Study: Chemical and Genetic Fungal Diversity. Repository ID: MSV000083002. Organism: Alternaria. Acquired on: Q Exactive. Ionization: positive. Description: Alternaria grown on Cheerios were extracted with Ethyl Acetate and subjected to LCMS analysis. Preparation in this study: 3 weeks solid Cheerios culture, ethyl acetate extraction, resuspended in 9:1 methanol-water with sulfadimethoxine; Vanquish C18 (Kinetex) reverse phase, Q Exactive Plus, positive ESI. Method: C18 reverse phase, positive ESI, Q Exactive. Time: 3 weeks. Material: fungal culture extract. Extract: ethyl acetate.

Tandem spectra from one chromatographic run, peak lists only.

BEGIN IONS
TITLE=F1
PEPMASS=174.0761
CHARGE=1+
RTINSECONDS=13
55.0545 419
59.0606 427
67.0543 936
69.0700 411
72.0807 575
72.9370 485
81.0698 719
84.9596 451
86.0599 408
86.0963 468
88.0392 459
90.9477 482
91.0541 448
95.0854 881
109.1011 999
113.9635 505
114.0549 485
116.0704 551
119.0854 621
120.0234 704
127.0389 543
131.0858 370
131.9744 428
133.1010 386
146.0598 373
147.0441 407
150.9557 631
157.0973 443
END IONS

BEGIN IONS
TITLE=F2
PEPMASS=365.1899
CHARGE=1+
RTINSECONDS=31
109.1009 12
123.0437 16
139.0724 18
151.0724 999
152.0755 24
153.0882 108
165.0879 75
183.0987 403
184.1016 14
189.1634 16
195.0989 99
227.1244 44
329.2111 15
END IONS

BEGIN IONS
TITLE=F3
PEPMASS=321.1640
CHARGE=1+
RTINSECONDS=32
101.0596 14
139.0725 414
151.0724 999
152.0775 22
153.0881 43
163.1111 13
171.0987 13
180.9927 11
183.0987 569
184.1033 16
196.0602 14
257.0439 86
257.0802 25
275.0550 51
281.0218 15
289.1376 13
303.1589 11
END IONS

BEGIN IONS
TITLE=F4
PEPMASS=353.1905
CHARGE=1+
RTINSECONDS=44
67.0544 18
69.0337 14
69.0703 15
81.0699 36
90.0550 14
95.0853 46
97.1010 18
107.0854 20
109.1011 15
121.1014 14
123.1167 14
127.0728 18
135.1162 13
136.0755 13
139.0726 999
151.0726 806
152.0763 39
153.0884 102
163.0729 16
165.0883 67
171.0986 137
183.0989 394
195.0989 110
222.0983 13
289.1388 68
306.2775 39
312.0359 71
330.0456 78
END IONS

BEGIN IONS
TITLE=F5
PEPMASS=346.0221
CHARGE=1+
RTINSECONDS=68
102.0913 190
123.1167 49
243.0734 24
346.0217 999
END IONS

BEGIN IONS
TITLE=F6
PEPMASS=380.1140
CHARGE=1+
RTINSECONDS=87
95.0490 38
95.0857 80
107.0849 39
121.0279 49
121.1007 36
139.0743 42
151.0720 45
169.0972 46
183.1016 250
190.0866 60
197.0809 48
198.1120 284
245.0257 44
257.0240 179
270.9507 39
287.0340 751
288.0376 48
297.0527 175
299.0343 999
317.0456 350
319.9960 43
334.1564 53
335.0548 96
END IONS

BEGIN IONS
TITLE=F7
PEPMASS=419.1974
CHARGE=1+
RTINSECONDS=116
56.9648 10
71.0853 15
95.0492 14
121.0284 102
139.0732 12
161.0542 88
193.0806 42
205.0806 833
206.0828 22
217.0814 12
237.1070 230
241.0382 47
249.1068 999
250.1093 57
259.0495 34
419.1983 116
END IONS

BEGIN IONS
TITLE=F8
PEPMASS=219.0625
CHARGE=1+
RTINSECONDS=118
56.9650 83
57.0701 40
69.0699 51
79.0542 48
81.0696 40
95.0492 43
95.0855 62
105.0698 61
113.0595 59
120.0808 56
121.0284 111
121.0645 64
133.0647 56
136.0280 49
139.0724 46
145.0332 60
151.0731 60
159.1161 48
160.0755 58
172.0964 60
173.0959 49
177.0538 41
179.0701 48
191.0701 116
201.0542 84
201.0892 54
217.0386 45
219.0634 999
END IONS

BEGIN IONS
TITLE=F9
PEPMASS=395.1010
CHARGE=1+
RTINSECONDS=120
56.9651 35
60.0559 23
72.0953 21
79.0540 19
81.0699 21
95.0489 29
113.0209 33
121.0285 39
173.0485 79
197.0806 27
198.1119 62
199.0276 280
213.0067 31
217.0382 999
217.0585 35
218.0431 40
234.0662 21
235.0256 40
235.0482 550
240.0553 31
253.0378 41
271.0493 37
272.0814 26
281.0338 20
287.1362 20
342.9083 21
377.0866 23
395.1018 147
END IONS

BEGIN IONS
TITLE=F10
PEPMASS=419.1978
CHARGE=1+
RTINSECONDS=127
121.0282 37
139.0726 27
161.0542 81
193.0806 33
205.0807 999
206.0833 31
237.1069 237
241.0379 30
249.1069 946
250.1096 62
259.0480 24
419.1986 126
END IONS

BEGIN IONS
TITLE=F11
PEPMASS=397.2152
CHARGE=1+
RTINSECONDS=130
60.8890 30
69.0701 32
79.0589 28
81.0698 46
109.1011 60
120.9344 24
121.0283 298
139.0726 315
141.0885 109
151.0724 999
153.0882 535
161.1317 32
163.0723 131
165.0881 716
181.0825 187
183.0988 586
195.0984 604
220.0934 24
227.1245 137
241.8535 27
333.1630 234
END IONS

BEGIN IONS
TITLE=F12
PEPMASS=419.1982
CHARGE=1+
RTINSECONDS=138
161.0543 88
173.0541 12
193.0802 40
205.0806 450
206.0842 20
237.1068 141
249.1067 999
250.1099 53
419.1985 89
END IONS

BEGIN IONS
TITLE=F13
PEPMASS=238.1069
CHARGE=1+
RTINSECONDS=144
60.0446 105
81.0698 130
95.0490 246
107.0490 88
109.0646 108
119.0489 91
122.0598 186
133.0647 150
134.0599 201
135.0439 158
137.0596 328
138.0546 122
146.0962 86
148.1117 85
151.0752 101
152.0702 128
153.0907 110
161.0595 256
164.1068 467
178.0860 157
179.0698 169
192.0986 149
196.0961 113
197.0806 999
198.1122 897
210.1119 127
220.1073 145
238.1052 629
END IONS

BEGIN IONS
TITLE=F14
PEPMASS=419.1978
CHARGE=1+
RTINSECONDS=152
57.0700 14
121.0281 19
149.0233 20
149.0530 11
161.0542 119
173.0546 14
180.9940 11
189.1478 11
193.0807 16
205.0808 253
206.0826 17
217.0811 12
227.0208 12
237.1071 58
249.1066 999
250.1096 56
263.0362 23
275.0725 25
293.0824 44
293.1333 12
307.0648 15
319.0624 17
337.0731 43
387.1724 24
419.1970 100
END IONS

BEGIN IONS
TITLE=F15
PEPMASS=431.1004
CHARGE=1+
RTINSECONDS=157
170.1174 17
182.1174 12
183.0325 25
197.0807 29
201.0430 41
209.0478 34
214.1068 58
227.0220 11
227.0584 17
235.0267 82
253.0380 999
254.0414 63
271.0486 707
271.2055 16
272.0521 50
276.0538 66
294.0639 22
412.2830 24
413.2910 10
431.1003 183
END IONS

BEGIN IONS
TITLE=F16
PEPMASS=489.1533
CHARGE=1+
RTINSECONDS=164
138.0225 52
156.0330 82
174.0442 10
203.0228 17
218.0464 13
220.0641 50
236.0590 251
237.0617 16
238.0747 303
239.0781 19
246.0434 11
252.0534 12
254.0696 763
255.0730 45
256.0857 43
261.0909 18
264.0534 156
272.0800 27
277.0854 41
282.0645 999
283.0657 64
300.0750 323
301.0777 24
305.0802 94
323.0908 16
427.1536 21
471.1428 36
489.1535 145
END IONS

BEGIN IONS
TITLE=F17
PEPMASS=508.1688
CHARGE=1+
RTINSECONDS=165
96.0052 13
138.0158 65
151.0728 11
162.0907 36
168.0418 268
179.9742 16
180.1009 13
181.9900 13
208.0968 11
239.0781 139
248.0891 982
249.0918 53
252.0317 14
254.0326 49
254.0689 18
282.0643 49
283.0686 999
284.0727 68
298.0362 29
299.0386 14
300.0349 13
301.1086 57
END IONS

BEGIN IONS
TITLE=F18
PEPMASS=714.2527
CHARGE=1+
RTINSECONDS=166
220.0645 64
236.0580 180
238.0751 220
254.0696 482
264.0538 234
282.0645 999
300.0749 423
305.0797 72
418.2384 31
471.1435 34
489.1540 758
490.1552 59
597.7029 35
620.4351 36
END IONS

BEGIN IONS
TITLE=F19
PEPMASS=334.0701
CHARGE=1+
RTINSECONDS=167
81.0699 11
116.1070 18
117.1100 17
121.0648 15
139.0726 32
142.0296 300
151.0724 32
153.0887 14
158.9740 15
165.0884 13
195.0996 11
215.0312 999
216.0346 65
233.0415 15
256.0582 10
257.0802 11
265.0377 12
267.0646 15
269.0104 41
270.0417 93
287.0203 14
288.0538 107
289.0554 11
292.0256 12
293.0582 149
294.0606 10
311.0685 41
334.0713 328
END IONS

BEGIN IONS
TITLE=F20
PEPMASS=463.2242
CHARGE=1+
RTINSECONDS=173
205.0806 248
237.1068 109
249.1067 999
250.1095 51
281.1328 10
293.1344 12
463.2242 239
END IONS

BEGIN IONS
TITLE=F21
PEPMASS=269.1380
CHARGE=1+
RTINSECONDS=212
81.0698 68
83.0490 98
86.0964 97
88.0757 66
97.0648 68
111.0803 105
136.0617 105
139.0389 153
139.0751 75
141.0546 144
163.1116 68
164.1063 68
165.0906 106
179.0815 180
181.0857 999
182.0891 163
191.1060 91
205.1219 192
207.1015 118
209.1169 606
213.0542 70
221.1171 89
222.1243 222
223.0962 437
224.1001 111
233.1168 203
251.1273 453
269.1351 577
END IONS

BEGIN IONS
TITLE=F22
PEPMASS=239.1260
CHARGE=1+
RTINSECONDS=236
81.0698 36
95.0854 24
105.0697 24
107.0854 19
109.0646 33
119.0853 33
125.0231 44
125.0594 34
133.1010 20
137.0596 69
139.0388 46
139.0752 29
142.0497 43
153.0908 103
161.0959 24
161.1322 28
180.1013 31
181.0857 63
185.1322 27
197.0806 217
198.0863 54
198.1122 999
199.1155 50
203.1426 31
221.0815 20
221.1152 34
221.1517 45
239.1248 407
END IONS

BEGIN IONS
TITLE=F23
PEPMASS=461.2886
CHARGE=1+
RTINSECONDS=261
67.0543 158
81.0698 260
85.0647 306
93.0698 251
95.0854 325
105.0698 167
107.0854 254
109.0647 214
109.1011 190
111.0803 147
113.0595 235
119.0855 199
121.1012 210
123.0802 176
133.1010 233
145.1010 203
147.1166 215
159.1165 204
265.1586 178
283.1691 255
365.2472 195
383.2582 309
401.2676 218
407.2563 364
425.2675 433
442.2939 213
443.2792 480
461.2864 999
END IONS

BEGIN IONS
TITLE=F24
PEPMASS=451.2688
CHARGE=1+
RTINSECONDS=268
81.0698 886
85.0647 544
93.0698 999
95.0854 824
105.0698 646
107.0854 765
109.1011 463
111.0803 386
119.0854 568
121.1010 652
123.0802 289
123.1167 260
133.1010 642
135.0802 305
135.1167 625
145.1010 379
147.1167 434
149.1323 257
151.1116 266
157.1008 299
159.1166 416
161.1322 616
171.1165 321
173.1322 307
397.2365 309
415.2472 904
433.2586 533
451.2719 818
END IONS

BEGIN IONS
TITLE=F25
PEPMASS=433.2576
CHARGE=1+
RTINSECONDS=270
81.0698 221
93.0698 234
95.0854 272
105.0697 127
107.0855 247
109.1012 152
119.0854 207
121.1011 243
123.0803 190
125.0959 134
133.1011 194
145.1009 124
147.1166 138
149.0958 126
159.1166 167
161.0957 127
161.1322 155
187.1117 201
197.1170 139
235.1310 119
314.0479 288
358.0373 236
376.0478 256
379.2270 152
397.2370 271
415.0591 384
415.2478 400
433.2612 999
END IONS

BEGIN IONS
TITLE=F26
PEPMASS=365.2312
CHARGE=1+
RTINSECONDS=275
71.0491 206
81.0698 282
93.0698 219
95.0491 248
95.0855 381
105.0700 185
107.0854 310
109.1010 404
119.0853 324
121.1011 401
123.0438 462
123.0805 138
133.1009 226
141.0545 277
145.1010 267
147.1167 333
159.1165 164
187.1477 207
189.1635 474
221.1159 250
231.1375 146
249.1460 140
255.1748 138
273.1848 145
311.2001 314
329.2104 999
347.2209 813
348.2204 161
END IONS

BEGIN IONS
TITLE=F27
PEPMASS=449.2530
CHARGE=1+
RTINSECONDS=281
81.0698 458
93.0698 532
95.0854 751
107.0854 951
109.1010 539
119.0854 720
121.1011 625
123.0803 513
133.1011 430
135.0803 645
137.0961 325
145.1011 359
149.0960 335
159.1166 347
161.0959 427
165.0908 321
175.1115 347
183.1006 350
215.1425 369
217.1220 452
243.1377 500
261.1474 346
275.1266 447
367.2262 382
395.2209 760
413.2314 999
431.2420 639
449.2474 702
END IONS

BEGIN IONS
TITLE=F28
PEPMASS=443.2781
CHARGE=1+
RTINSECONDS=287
67.0543 174
81.0698 340
85.0647 265
93.0698 376
95.0854 422
105.0698 217
107.0854 486
109.1011 315
113.0596 176
119.0854 197
121.1011 354
123.0803 204
133.1010 271
135.1167 235
145.1010 209
147.1165 215
149.1324 487
159.1167 253
161.1323 166
265.1585 213
272.0803 433
283.1682 255
365.2469 409
383.2570 290
407.2560 447
420.1685 184
425.2657 404
443.2750 999
END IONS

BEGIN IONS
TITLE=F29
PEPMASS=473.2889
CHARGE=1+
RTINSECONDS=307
69.0699 603
71.0491 999
71.0855 609
81.0697 840
83.0855 557
93.0698 733
95.0853 817
97.0646 996
99.0802 534
107.0855 794
109.0646 943
109.1010 683
111.0802 625
119.0854 491
121.1010 670
123.1167 568
127.0752 467
133.1010 535
135.1166 894
159.1164 468
161.0959 472
189.0908 785
207.0864 479
213.1275 411
327.1942 414
437.2670 575
455.2343 402
455.2797 529
END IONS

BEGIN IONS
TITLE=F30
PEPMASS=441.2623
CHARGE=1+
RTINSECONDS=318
69.0699 162
71.0491 161
81.0698 341
93.0698 264
95.0854 368
105.0697 213
107.0853 264
109.1010 189
111.0803 240
119.0854 233
121.1010 360
123.0803 176
123.1166 294
131.0853 268
133.1010 253
145.1009 224
149.0958 168
157.1011 186
159.1165 256
161.1321 188
171.1165 263
173.0959 219
197.1323 180
213.1273 225
215.1428 225
381.2419 254
423.2945 206
441.2560 999
END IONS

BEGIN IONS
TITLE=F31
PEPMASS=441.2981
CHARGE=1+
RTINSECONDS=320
69.0698 483
71.0491 725
81.0698 999
83.0854 404
93.0697 663
95.0854 964
105.0698 412
107.0854 660
109.1011 582
111.0803 610
119.0854 484
121.1010 597
123.1166 602
131.0852 407
133.1010 516
145.1010 385
147.1165 438
157.1009 395
159.1165 500
171.1165 396
173.0960 609
211.1475 416
213.1270 459
215.1423 413
381.2424 528
405.2820 427
423.2932 684
441.3039 769
END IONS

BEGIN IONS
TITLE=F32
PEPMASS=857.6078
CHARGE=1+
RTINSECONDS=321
70.0651 219
86.0963 22
194.1172 47
212.1278 15
278.2473 999
279.2506 107
368.2537 19
439.2903 46
467.2849 27
552.3755 32
580.3688 97
581.3714 20
END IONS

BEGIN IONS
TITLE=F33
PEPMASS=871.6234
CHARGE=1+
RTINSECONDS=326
70.0651 189
157.0965 10
194.1173 38
278.2472 999
279.2506 107
453.3058 52
481.3000 42
566.3897 25
594.3845 93
595.3882 21
END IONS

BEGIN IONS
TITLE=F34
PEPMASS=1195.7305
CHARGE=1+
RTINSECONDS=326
360.2243 11
414.2712 12
475.2877 11
574.3552 16
588.3716 33
602.3505 643
603.3537 84
616.3649 999
617.3679 132
END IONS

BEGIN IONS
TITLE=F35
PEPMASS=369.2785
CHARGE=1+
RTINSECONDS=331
67.0542 81
69.0699 74
81.0698 260
93.0698 160
95.0854 240
105.0697 110
107.0854 221
109.1011 205
119.0854 163
121.1010 181
123.1166 90
133.1010 134
135.1167 126
145.1010 105
147.1167 120
149.1323 84
157.1010 78
159.1167 122
161.1323 106
171.1166 59
173.1323 76
185.1324 65
187.1483 63
199.1483 65
201.1640 59
350.2554 197
351.2649 170
369.2752 999
END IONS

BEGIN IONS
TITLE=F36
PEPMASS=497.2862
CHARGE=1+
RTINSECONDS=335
67.0543 6
73.0648 5
81.0697 11
93.0699 6
95.0490 9
95.0854 11
107.0856 5
109.1011 6
119.0852 5
121.1010 7
123.1167 6
135.1167 9
139.0386 8
145.1014 6
163.1482 6
195.0028 9
303.0648 5
303.1197 7
303.1569 10
316.6693 7
371.2184 330
372.2218 45
412.2454 5
437.2282 14
439.2456 5
479.2366 6
497.2917 999
END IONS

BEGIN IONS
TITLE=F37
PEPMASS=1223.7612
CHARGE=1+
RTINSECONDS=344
360.2248 26
588.3720 21
602.3879 13
616.3657 999
617.3688 128
630.3809 574
631.3842 75
END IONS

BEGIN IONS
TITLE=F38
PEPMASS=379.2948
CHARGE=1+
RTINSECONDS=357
69.0699 83
81.0698 301
95.0854 144
99.0803 337
100.0392 169
105.0697 77
107.0853 90
109.1011 111
118.0498 130
119.0854 78
145.1006 107
147.1166 267
159.1165 109
161.1322 195
171.1164 149
185.1321 85
187.1480 89
199.1480 144
220.1689 87
225.1635 308
243.1739 567
251.1791 90
253.1947 156
261.1847 142
298.2159 92
316.2263 570
334.2372 158
379.2987 999
END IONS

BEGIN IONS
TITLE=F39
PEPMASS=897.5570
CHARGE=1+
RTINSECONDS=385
218.0782 21
234.0732 10
236.0888 102
257.1870 40
380.2182 10
434.2654 85
435.2682 12
450.2603 230
451.2637 40
452.2758 999
453.2792 146
468.2707 132
469.2739 18
END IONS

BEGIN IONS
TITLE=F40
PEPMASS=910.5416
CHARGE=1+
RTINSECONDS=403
236.0891 111
257.1874 34
380.2183 11
434.2656 94
435.2697 12
450.2606 32
451.2643 32
452.2762 999
453.2796 144
481.2549 21
482.2511 89
END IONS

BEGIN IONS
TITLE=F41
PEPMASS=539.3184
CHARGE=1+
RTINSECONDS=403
86.0963 18
124.9995 7
184.0731 176
185.0420 8
185.0768 10
203.0526 6
377.2663 5
539.3184 999
END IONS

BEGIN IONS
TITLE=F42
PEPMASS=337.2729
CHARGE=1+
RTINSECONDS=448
55.0545 323
57.0337 287
57.0701 97
62.0602 83
67.0543 738
69.0699 602
79.0541 155
81.0698 999
83.0854 446
91.0541 116
93.0698 254
95.0854 890
97.0647 79
97.1011 258
105.0697 102
107.0854 194
109.1010 440
119.0854 126
121.1010 180
123.1166 216
133.1010 146
135.1166 115
137.1323 84
147.1166 112
149.1322 78
161.1322 90
163.1479 70
263.2423 115
END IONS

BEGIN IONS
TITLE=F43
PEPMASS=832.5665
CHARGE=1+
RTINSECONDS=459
86.0963 25
104.1068 16
184.0731 264
185.0766 11
507.2708 999
508.2742 182
END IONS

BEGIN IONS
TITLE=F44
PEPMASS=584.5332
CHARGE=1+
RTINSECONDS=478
72.0807 42
86.0599 20
89.0595 13
98.0599 35
156.1382 20
182.1537 60
200.1643 999
201.1676 60
271.2372 14
350.3413 10
368.3513 73
442.4338 10
584.5349 957
END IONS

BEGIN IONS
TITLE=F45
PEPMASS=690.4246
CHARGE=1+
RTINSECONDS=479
60.0810 17
81.0699 11
86.0963 87
95.0852 10
104.1068 12
124.9996 29
184.0731 899
185.0767 18
210.1486 17
218.1151 14
232.1304 36
250.1410 11
307.2594 15
336.1771 71
350.1930 134
351.1964 13
368.2030 12
463.2779 14
563.3287 49
577.3447 18
690.4266 999
END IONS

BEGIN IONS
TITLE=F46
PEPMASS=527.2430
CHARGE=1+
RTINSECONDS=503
226.0006 134
287.0293 999
296.0656 252
382.1303 161
385.1540 100
397.1162 113
398.1231 94
399.1322 146
400.1411 103
408.1090 96
410.1264 152
412.1405 245
413.1493 518
414.1562 282
415.1641 851
416.1721 155
428.1360 149
430.1925 117
447.1550 93
448.1991 209
451.1515 121
454.1763 104
455.1819 89
456.1906 297
457.1968 103
486.2137 388
504.2252 300
527.2401 306
END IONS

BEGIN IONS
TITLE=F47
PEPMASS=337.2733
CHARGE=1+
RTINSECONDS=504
55.0545 209
57.0337 191
57.0701 112
67.0543 490
69.0699 408
71.0855 54
79.0541 104
81.0698 624
83.0854 267
91.0542 84
93.0698 171
95.0854 565
97.0648 75
97.1011 176
105.0698 70
107.0854 138
109.1011 282
119.0854 88
121.1011 130
123.1167 150
133.1010 96
135.1166 87
147.1167 82
263.2369 59
281.1403 87
308.1635 68
322.1795 75
337.2756 999
END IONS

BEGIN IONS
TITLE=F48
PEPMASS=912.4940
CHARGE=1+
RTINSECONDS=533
270.0422 106
288.0523 99
408.1248 103
410.1404 240
412.1562 887
412.2814 154
413.1601 139
428.1517 101
430.1668 287
440.1879 151
453.1830 123
465.1314 166
482.1994 97
483.2068 148
484.2135 999
485.2188 175
501.2166 333
502.2239 607
503.2289 82
525.2403 415
526.2426 82
607.2450 104
697.3120 190
769.3833 156
841.4414 494
842.4436 151
869.4740 176
912.4909 480
END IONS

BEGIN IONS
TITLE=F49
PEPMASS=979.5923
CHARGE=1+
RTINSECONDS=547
69.0699 6
81.0698 15
83.0854 10
95.0854 16
109.1011 12
121.1010 7
199.1325 26
282.2782 7
306.2785 91
307.2818 18
309.2779 22
337.2726 11
339.2885 20
347.0941 24
365.1045 14
421.1309 11
537.3026 352
538.3060 52
575.5020 21
576.5068 9
601.5187 8
685.3728 12
697.3403 8
699.3536 476
700.3569 94
817.5407 55
818.5465 15
979.5931 999
END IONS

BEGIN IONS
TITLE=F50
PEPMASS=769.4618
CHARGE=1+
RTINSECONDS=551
195.0028 15
299.1974 923
300.2007 98
325.1767 30
340.2237 44
343.1871 999
344.1904 118
449.2656 26
769.4607 75
END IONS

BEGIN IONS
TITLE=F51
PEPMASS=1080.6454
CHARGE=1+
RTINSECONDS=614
362.1040 52
400.2054 49
418.2157 116
419.1746 345
433.1904 191
447.2058 97
461.2216 45
472.2629 447
473.2681 43
489.2159 59
579.2993 849
580.3028 117
581.3141 56
607.3319 87
633.3456 295
634.3499 49
651.3564 999
652.3601 145
669.3676 69
793.4693 110
811.4807 109
839.5126 45
847.5146 112
865.5267 402
866.5314 93
883.5378 453
884.5424 101
901.5464 54
END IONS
